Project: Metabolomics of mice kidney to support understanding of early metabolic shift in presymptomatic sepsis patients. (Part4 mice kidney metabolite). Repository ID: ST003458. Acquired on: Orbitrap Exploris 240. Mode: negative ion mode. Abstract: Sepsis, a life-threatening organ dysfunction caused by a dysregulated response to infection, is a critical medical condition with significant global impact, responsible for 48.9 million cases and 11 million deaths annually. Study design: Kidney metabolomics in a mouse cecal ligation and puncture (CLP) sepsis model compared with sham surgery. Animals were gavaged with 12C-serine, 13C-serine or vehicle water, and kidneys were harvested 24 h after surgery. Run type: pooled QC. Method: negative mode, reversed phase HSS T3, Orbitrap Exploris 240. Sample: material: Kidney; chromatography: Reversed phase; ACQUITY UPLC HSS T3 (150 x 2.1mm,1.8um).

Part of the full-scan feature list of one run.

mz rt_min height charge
186.077 5.58 1.1e6 -
547.142 5.58 9.6e5 1
310.002 5.58 9.1e5 1
279.109 5.58 7.9e5 1
299.973 5.58 7.3e5 1
419.047 5.58 6.2e5 1
289.945 5.58 5.8e5 1
384.078 5.58 4.8e5 1
713.224 5.58 4.6e5 1
147.045 5.58 4.6e5 -
247.112 5.59 3.2e6 1
511.108 5.59 5.3e5 -
308.994 5.60 1.1e6 -
188.986 5.61 5.2e5 -
135.902 5.62 9.3e5 1
225.897 5.62 7.9e5 1
206.973 5.62 6.9e5 1
125.873 5.62 5.0e5 -
178.978 5.63 6.1e5 1
201.124 5.64 7.0e5 1
160.842 5.64 4.7e5 -
293.114 5.65 6.1e5 1
279.135 5.68 1.5e6 1
217.119 5.69 3.5e6 1
187.109 5.69 4.9e5 -
411.165 5.70 5.0e5 1
244.130 5.73 1.3e6 1
131.035 5.75 4.7e5 -
215.869 5.75 4.6e5 -
593.310 5.78 7.5e5 2
218.103 5.79 2.2e7 1
437.214 5.79 7.6e6 1
258.146 5.79 2.4e6 1
306.992 5.79 1.8e6 -
490.126 5.79 1.6e6 1
88.040 5.79 1.1e6 -
271.015 5.79 8.9e5 -
342.968 5.79 8.0e5 -
526.102 5.79 6.8e5 -
709.236 5.79 5.3e5 -
308.988 5.79 5.1e5 -
344.965 5.79 4.9e5 -
112.986 5.80 6.5e6 -
332.096 5.80 4.7e6 1
235.109 5.80 7.5e5 1
343.976 5.80 5.9e5 1
308.000 5.80 5.5e5 1
230.997 5.80 5.4e5 1
202.079 5.80 4.8e5 1
382.101 5.81 9.1e5 1
187.109 5.84 1.5e6 1
221.093 5.86 1.0e6 1
201.124 5.87 9.3e6 1
346.047 5.87 1.5e6 1
336.018 5.87 1.1e6 1
325.989 5.87 8.2e5 -
492.145 5.87 6.0e5 -
595.358 5.87 5.6e5 1
231.135 5.89 4.1e6 1
320.023 5.89 5.2e5 -
330.052 5.89 4.7e5 -
225.897 5.91 6.9e5 1
135.902 5.91 6.2e5 1
172.991 5.93 3.1e6 1
229.156 5.96 4.4e6 1
374.078 5.96 7.3e5 1
364.049 5.96 5.4e5 1
259.130 5.98 4.1e6 1
245.114 6.02 1.6e6 1
227.104 6.02 1.4e6 1
129.056 6.05 9.4e5 1
233.097 6.06 1.4e6 1
251.104 6.07 2.6e6 1
293.151 6.07 1.3e6 1
467.262 6.08 1.4e6 1
278.115 6.09 1.5e6 1
444.196 6.10 8.6e5 1
330.203 6.11 4.3e6 1
374.078 6.11 8.4e5 1
292.130 6.11 6.3e5 1
364.049 6.11 5.4e5 1
261.128 6.14 2.3e6 1
288.157 6.14 1.2e6 1
346.162 6.14 6.5e5 1
156.067 6.14 6.3e5 -
221.093 6.14 5.4e5 1
188.093 6.15 1.8e6 1
229.156 6.16 7.5e6 1
68.996 6.16 1.7e6 1
293.151 6.16 1.5e6 1
203.082 6.16 9.6e5 1
459.319 6.16 6.2e5 1
300.193 6.16 5.1e5 1
235.109 6.19 4.2e6 1
190.054 6.19 1.7e6 1
265.119 6.20 6.8e6 1
129.056 6.20 2.5e6 1
379.112 6.20 5.6e5 1
691.817 6.21 5.0e5 2
501.218 6.23 5.6e5 1
293.114 6.26 2.1e6 1
261.128 6.26 1.5e6 1
100.934 6.28 6.3e5 -
279.099 6.28 5.4e5 -
273.146 6.30 5.5e5 1
748.359 6.30 5.0e5 2
158.082 6.31 1.1e6 1
229.156 6.32 2.9e7 1
459.319 6.32 4.6e6 1
374.078 6.32 2.6e6 1
558.236 6.32 1.5e6 1
364.049 6.32 1.4e6 1
366.214 6.32 1.3e6 1
548.207 6.32 1.2e6 1
742.394 6.32 7.6e5 1
354.020 6.32 4.6e5 -
378.203 6.33 5.6e5 1
293.151 6.33 4.6e5 1
458.226 6.37 7.3e5 1
263.140 6.38 1.4e6 1
364.188 6.39 1.2e6 1
948.954 6.39 5.6e5 2
444.196 6.40 4.7e5 1
261.128 6.42 1.2e6 -
647.327 6.42 5.8e5 2
175.061 6.43 7.5e5 -
178.051 6.44 2.2e6 1
68.996 6.44 1.8e6 -
293.151 6.44 1.7e6 1
232.119 6.46 4.8e6 1
146.082 6.46 2.4e6 1
377.041 6.46 6.6e5 1
268.096 6.46 5.7e5 -
367.013 6.46 5.2e5 1
246.992 6.47 1.8e6 1
243.171 6.48 4.9e6 1
388.094 6.49 5.8e5 -
332.165 6.49 5.3e5 1
261.128 6.50 2.8e6 1
456.294 6.50 1.0e6 1
230.997 6.52 3.9e6 1
614.316 6.52 1.6e6 1
398.034 6.52 6.4e5 1
263.140 6.53 9.0e6 1
408.063 6.53 1.2e6 1
527.288 6.53 1.2e6 1
785.898 6.54 9.6e5 2
319.140 6.54 7.3e5 -
655.416 6.54 6.1e5 -
634.811 6.54 5.4e5 2
295.112 6.54 5.0e5 -
343.199 6.55 5.6e5 1
385.246 6.55 4.7e5 1
330.204 6.58 1.4e6 1
302.151 6.58 8.8e5 1
444.196 6.58 6.0e5 -
187.007 6.58 5.2e5 -
654.335 6.58 4.8e5 2
327.135 6.59 9.2e5 1
316.188 6.59 5.4e5 1
243.171 6.60 1.9e7 1
487.350 6.60 4.8e6 1
388.094 6.60 1.8e6 1
588.398 6.60 1.4e6 1
378.065 6.60 7.8e5 1
458.212 6.60 7.8e5 1
586.268 6.60 6.3e5 1
300.193 6.61 9.7e5 1
371.266 6.61 8.4e5 1
380.196 6.61 6.9e5 1
660.373 6.61 5.2e5 -
462.200 6.61 4.8e5 -
286.177 6.61 4.8e5 1
530.187 6.62 1.6e6 1
399.273 6.62 1.1e6 1
479.190 6.62 7.9e5 1
452.171 6.62 5.2e5 -
792.906 6.62 4.9e5 2
705.407 6.63 6.4e5 1
192.067 6.64 2.8e6 1
259.130 6.64 8.5e5 1
316.188 6.66 6.1e5 -
514.325 6.66 4.9e5 1
68.996 6.68 1.6e6 -
373.188 6.68 5.9e5 1
243.171 6.69 2.5e7 1
487.350 6.69 6.7e6 1
388.094 6.69 2.4e6 1
378.065 6.69 1.1e6 1
586.268 6.69 8.9e5 -
576.239 6.69 5.8e5 -
357.164 6.69 5.6e5 -
574.382 6.70 5.2e5 -
295.112 6.71 1.6e6 1
330.204 6.71 1.5e6 1
273.146 6.72 7.7e5 1
316.167 6.74 6.6e5 -
121.029 6.74 6.4e5 -
243.135 6.76 5.4e5 -
277.156 6.77 6.7e6 1
555.319 6.77 8.4e5 1
422.078 6.77 8.3e5 1
675.364 6.77 5.9e5 2
360.193 6.77 4.9e5 1
328.224 6.81 4.6e6 1
513.254 6.81 1.8e6 1
435.239 6.81 1.1e6 1
462.257 6.81 6.8e5 1
445.267 6.81 6.7e5 1
399.261 6.81 6.3e5 1
364.201 6.81 5.7e5 1
442.217 6.82 1.8e6 1
316.167 6.82 1.7e6 1
657.456 6.82 8.2e5 -
606.388 6.83 4.9e5 1
186.114 6.84 8.9e5 1
314.209 6.84 6.9e5 -
277.156 6.85 7.8e6 1
555.319 6.85 1.3e6 1
422.078 6.85 9.7e5 1
100.934 6.86 1.2e6 -
584.292 6.87 1.1e6 1
506.275 6.87 7.7e5 1
533.294 6.87 5.5e5 1
217.108 6.88 1.3e6 1
311.140 6.92 1.2e6 1
316.167 6.93 1.3e6 1
617.315 6.93 8.2e5 1
202.108 6.96 8.8e5 1
527.270 6.97 3.6e6 1
449.254 6.97 2.2e6 1
459.282 6.97 2.0e6 1
413.277 6.97 1.5e6 1
476.273 6.97 1.4e6 1
472.260 6.97 4.8e5 1
549.218 6.98 5.0e5 1
171.066 6.99 5.7e5 -
342.240 7.01 3.3e6 1
172.098 7.01 1.9e6 1
68.996 7.01 1.6e6 -
456.233 7.01 8.9e5 1
173.082 7.02 7.4e5 1
441.308 7.08 5.5e5 1
825.419 7.09 1.4e6 2
561.254 7.11 4.9e5 1
619.296 7.14 5.4e5 1
372.214 7.16 9.8e5 1
626.338 7.17 1.6e6 1
548.322 7.17 1.2e6 1
512.346 7.17 1.0e6 1
558.351 7.17 9.3e5 1
575.341 7.17 7.5e5 1
216.124 7.17 5.9e5 -
571.329 7.17 5.2e5 1
376.224 7.18 5.6e5 1
239.092 7.18 4.6e5 1
68.996 7.22 1.6e6 -
298.943 7.23 8.0e6 1
138.020 7.24 9.6e5 1
611.414 7.26 1.8e6 1
309.963 7.27 7.6e5 1
187.098 7.28 5.6e6 1
223.028 7.28 2.3e6 -
241.039 7.28 7.7e5 -
339.956 7.29 5.9e5 1
171.103 7.33 8.4e5 1
412.207 7.38 1.2e6 1
344.219 7.38 8.7e5 1
361.209 7.38 7.6e5 1
298.214 7.38 5.5e5 1
334.190 7.38 5.3e5 1
625.429 7.40 5.5e6 1
671.435 7.40 3.5e6 1
739.422 7.40 3.2e6 1
661.406 7.40 2.8e6 1
688.425 7.40 2.3e6 1
223.028 7.40 2.1e6 -
684.413 7.40 1.5e6 1
385.961 7.40 6.2e5 1
202.079 7.40 5.7e5 1
554.392 7.43 5.4e5 1
68.996 7.44 1.5e6 -
201.113 7.45 1.0e6 1
404.186 7.54 4.6e5 1
309.101 7.60 4.8e5 1
682.401 7.65 5.1e5 1
215.129 7.68 4.6e5 -
144.923 7.69 1.1e6 -
242.176 7.72 2.4e6 1
145.931 7.72 1.5e6 -
413.975 7.73 1.5e6 1
297.047 7.73 1.5e6 -
68.996 7.75 1.7e6 -
383.982 7.82 1.1e7 1
373.953 7.82 5.3e6 1
396.960 7.82 1.2e6 1
532.038 7.82 7.2e5 1
381.987 7.82 6.7e5 1
321.982 7.82 5.0e5 1
451.970 7.82 4.6e5 1
68.996 7.94 1.4e6 -
293.176 7.97 5.8e5 1
207.139 8.01 8.1e5 -
68.996 8.07 1.3e6 -
173.926 8.11 7.6e5 -
458.001 8.28 3.5e6 1
447.972 8.28 1.5e6 1
68.996 8.28 1.3e6 -
227.894 8.34 6.8e5 -
235.926 8.37 2.2e6 -
142.914 8.44 4.8e5 -
68.996 8.47 1.2e6 -
265.148 8.50 3.3e6 1
125.873 8.51 1.5e6 -
215.869 8.51 1.4e6 -
127.870 8.51 9.8e5 -
211.918 8.52 1.2e6 -
336.859 8.52 4.9e5 -
145.931 8.53 2.4e6 -
135.902 8.53 2.3e6 -
225.897 8.53 1.9e6 -
221.947 8.53 1.6e6 -
177.957 8.53 7.8e5 -
137.899 8.53 7.7e5 -
224.896 8.53 5.0e5 -
68.996 8.55 1.4e6 -
297.153 8.56 2.0e6 1
125.873 8.63 1.4e6 1
167.928 8.63 6.7e5 -
68.996 8.70 1.2e6 -
206.973 8.71 7.5e5 -
217.866 8.73 8.6e5 1
68.996 8.76 1.6e6 -
100.934 8.78 5.6e6 -
129.936 8.78 1.8e6 -
101.934 8.78 6.6e5 1
546.199 8.79 1.0e6 -
547.281 8.80 7.2e5 1
411.305 8.81 5.3e7 1
457.311 8.81 4.4e7 1
823.618 8.81 1.5e7 1
447.282 8.81 4.6e6 1
525.298 8.81 4.5e6 1
474.301 8.81 4.0e6 1
845.600 8.81 3.7e6 1
202.079 8.81 1.7e6 1
511.230 8.81 1.5e6 1
130.944 8.81 1.2e6 -
470.288 8.81 1.1e6 1
543.257 8.81 7.9e5 1
912.506 8.81 7.5e5 1
923.543 8.81 5.9e5 1
410.299 8.81 5.4e5 -
112.986 8.82 6.0e6 1
479.293 8.82 3.3e6 1
68.996 8.82 2.8e6 -
876.529 8.82 1.3e6 1
540.234 8.82 1.3e6 1
859.595 8.82 9.5e5 1
536.171 8.82 7.7e5 1
552.234 8.82 7.0e5 1
625.223 8.82 5.3e5 1
559.236 8.82 5.1e5 1
309.174 8.83 6.8e6 1
721.487 8.83 1.5e6 1
556.228 8.84 2.0e6 1
311.169 8.94 4.2e6 1
532.020 8.94 2.1e6 1
521.991 8.94 9.8e5 1
125.873 8.95 1.4e6 1
125.873 8.99 1.4e6 1
353.200 9.05 1.6e6 1
125.873 9.05 1.3e6 -
436.132 9.08 7.5e5 1
472.109 9.08 5.0e5 1
446.161 9.09 6.5e5 1
421.227 9.16 3.1e6 1
397.227 9.18 8.1e5 1
68.996 9.26 1.6e6 -
441.253 9.26 6.4e5 1
398.072 9.27 5.7e5 1
68.996 9.29 1.5e6 -
68.996 9.39 1.6e6 -
293.179 9.40 1.4e6 1
325.184 9.42 4.3e6 1
492.195 9.45 4.7e5 1
482.166 9.47 5.7e5 1
125.873 9.55 1.3e6 -
125.873 9.62 1.4e6 -
125.873 9.71 1.4e6 -
127.870 9.72 9.2e5 -
68.996 9.98 1.2e6 -
339.200 10.00 1.7e6 1
328.098 10.06 7.3e5 1
144.923 10.11 1.8e6 -
119.908 10.11 4.9e5 -
125.873 10.15 1.4e6 -
125.873 10.50 1.5e6 -
68.996 10.50 1.1e6 -
68.996 10.67 1.2e6 -
